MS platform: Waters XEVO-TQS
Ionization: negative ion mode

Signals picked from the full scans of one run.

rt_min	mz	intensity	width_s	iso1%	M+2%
9.41	232.031	6.8e6	12	-	-
9.41	255.776	6.7e6	12	-	-
9.41	235.039	6.7e6	18	-	-
9.41	136.855	6.4e6	20	-	-
9.41	136.599	6.2e6	22	-	-
9.41	255.200	6.1e6	12	-	-
9.41	255.840	6.0e6	14	-	-
9.41	255.456	6.0e6	16	-	-
9.41	236.895	5.8e6	16	-	-
9.41	236.959	5.6e6	10	-	-
9.41	257.505	4.9e6	8	-	-
9.41	255.136	4.8e6	14	-	-
9.41	253.472	4.8e6	12	-	-
9.41	253.792	4.3e6	10	-	-
9.41	253.664	4.3e6	12	-	-
9.41	234.015	4.1e6	12	-	-
9.41	257.697	3.5e6	8	-	-
9.41	332.647	3.5e6	10	-	-
9.41	253.536	3.3e6	20	-	-
9.41	135.703	3.3e6	16	-	-
9.41	332.583	3.1e6	12	-	-
9.41	322.598	2.8e6	8	-	-
9.45	232.927	2.5e7	14	-	-
9.45	234.719	2.5e7	14	-	-
9.45	234.399	2.1e7	18	-	-
9.45	234.271	1.9e7	16	-	-
9.45	234.911	1.7e7	14	-	-
9.45	230.686	1.7e7	18	-	-
9.45	230.622	1.7e7	14	-	-
9.45	230.558	1.6e7	18	-	-
9.45	232.095	1.6e7	18	-	-
9.45	230.494	1.6e7	16	-	-
9.45	134.871	1.5e7	31	-	-
9.45	230.302	1.5e7	14	-	-
9.45	134.551	1.4e7	22	-	-
9.45	230.814	1.4e7	16	-	-
9.45	134.935	1.4e7	29	-	-
9.45	230.878	1.4e7	14	-	-
9.45	132.887	1.2e7	31	-	-
9.45	230.942	1.2e7	14	-	-
